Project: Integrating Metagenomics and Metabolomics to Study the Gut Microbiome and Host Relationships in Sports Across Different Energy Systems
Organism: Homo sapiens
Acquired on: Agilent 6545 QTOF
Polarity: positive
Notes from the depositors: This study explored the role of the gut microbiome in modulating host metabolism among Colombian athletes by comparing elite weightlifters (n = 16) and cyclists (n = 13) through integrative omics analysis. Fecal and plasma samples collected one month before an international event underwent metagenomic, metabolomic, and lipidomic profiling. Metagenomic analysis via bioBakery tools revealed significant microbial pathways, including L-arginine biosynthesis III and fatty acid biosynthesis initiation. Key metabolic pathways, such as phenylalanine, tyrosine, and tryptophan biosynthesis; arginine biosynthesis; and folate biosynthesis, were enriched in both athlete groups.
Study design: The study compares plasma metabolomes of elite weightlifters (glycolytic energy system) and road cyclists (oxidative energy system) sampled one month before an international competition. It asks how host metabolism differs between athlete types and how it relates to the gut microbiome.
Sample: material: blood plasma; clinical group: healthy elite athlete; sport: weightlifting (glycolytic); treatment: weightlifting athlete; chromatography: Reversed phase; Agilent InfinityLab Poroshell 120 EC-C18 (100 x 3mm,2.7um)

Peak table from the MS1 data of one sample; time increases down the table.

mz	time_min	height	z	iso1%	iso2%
123.117	17.54	4.4e3	-	-	-
107.086	17.54	4.2e3	-	-	-
125.096	17.54	3.9e3	-	-	-
163.148	17.54	3.5e3	-	-	-
81.070	17.54	2.9e3	-	-	-
137.132	17.54	2.8e3	-	-	-
177.164	17.54	2.6e3	-	-	-
212.237	17.54	2.6e3	-	-	-
767.660	17.54	2.3e3	-	-	-
441.298	17.54	2.2e3	-	-	-
299.351	17.56	6.1e3	-	-	-
398.343	17.56	3.6e3	-	-	-
868.631	17.56	2.7e3	-	-	-
719.537	17.56	1.6e3	-	-	-
774.634	17.58	3.7e3	-	-	-
774.654	17.58	2.1e3	-	-	-
850.560	17.58	1.7e3	-	-	-
828.612	17.59	2.2e3	1	76	-
723.540	17.59	2.0e3	-	-	-
721.582	17.59	1.8e3	-	-	-
682.636	17.61	4.1e3	1	42	-
517.387	17.61	3.5e3	-	-	-
972.466	17.61	3.4e3	1	63	-
184.088	17.61	2.7e3	-	-	-
866.534	17.61	1.9e3	-	-	-
194.118	17.61	1.5e3	-	-	-
798.601	17.62	8.4e3	-	-	-
347.178	17.62	5.8e3	-	-	-
864.489	17.62	3.4e3	-	-	-
799.632	17.62	2.6e3	-	-	-
950.476	17.62	2.5e3	-	-	-
764.597	17.62	2.5e3	-	-	-
977.497	17.62	2.0e3	-	-	-
721.559	17.62	1.9e3	-	-	-
779.581	17.62	1.9e3	-	-	-
816.703	17.62	1.8e3	-	-	-
297.243	17.62	1.6e3	-	-	-
740.521	17.62	1.6e3	-	-	-
757.620	17.64	6.2e3	-	-	-
848.546	17.64	4.3e3	-	-	-
752.564	17.64	4.0e3	-	-	-
876.569	17.64	2.6e3	-	-	-
710.541	17.64	1.7e3	-	-	-
504.363	17.64	1.6e3	-	-	-
754.570	17.66	3.9e3	-	-	-
547.435	17.66	2.2e3	-	-	-
728.572	17.66	2.0e3	-	-	-
393.322	17.66	1.9e3	-	-	-
597.510	17.67	7.0e3	1	39	-
793.055	17.67	2.8e3	-	-	-
458.348	17.67	2.8e3	-	-	-
814.573	17.67	2.0e3	-	-	-
256.301	17.67	2.0e3	-	-	-
860.615	17.67	1.8e3	-	-	-
577.517	17.67	1.7e3	-	-	-
891.538	17.67	1.7e3	-	-	-
898.611	17.67	1.5e3	-	-	-
575.500	17.67	1.4e3	-	-	-
773.624	17.69	6.8e3	-	-	-
920.456	17.69	3.8e3	-	-	-
925.483	17.69	2.2e3	-	-	-
753.587	17.69	2.0e3	-	-	-
802.573	17.69	1.7e3	-	-	-
799.667	17.71	4.6e3	-	-	-
872.541	17.71	3.7e3	1	53	-
557.095	17.71	2.9e3	-	-	-
848.651	17.71	2.2e3	-	-	-
733.610	17.71	2.2e3	-	-	-
821.656	17.71	2.1e3	-	-	-
207.033	17.71	1.7e3	-	-	-
356.071	17.71	1.7e3	-	-	-
371.101	17.72	5.9e3	-	-	-
817.593	17.72	3.9e3	-	-	-
299.062	17.72	3.7e3	-	-	-
445.121	17.72	3.1e3	-	-	-
297.083	17.72	2.9e3	-	-	-
821.583	17.72	2.8e3	-	-	-
507.104	17.72	2.6e3	-	-	-
849.547	17.72	2.5e3	-	-	-
767.684	17.72	2.2e3	-	-	-
755.604	17.72	2.0e3	-	-	-
831.635	17.72	1.7e3	-	-	-
844.526	17.72	1.4e3	-	-	-
341.018	17.74	8.0e3	-	-	-
147.066	17.74	6.4e3	-	-	-
223.064	17.74	5.7e3	-	-	-
221.085	17.74	5.2e3	-	-	-
823.639	17.74	3.3e3	-	-	-
596.499	17.74	3.1e3	-	-	-
326.966	17.74	2.6e3	-	-	-
681.996	17.74	1.9e3	-	-	-
790.619	17.76	7.0e3	-	-	-
150.027	17.76	4.2e3	-	-	-
391.285	17.76	4.1e3	-	-	-
149.059	17.76	3.8e3	-	-	-
822.600	17.76	3.5e3	-	-	-
816.637	17.76	2.8e3	-	-	-
816.648	17.76	2.6e3	-	-	-
874.554	17.76	2.1e3	-	-	-
149.069	17.76	2.1e3	-	-	-
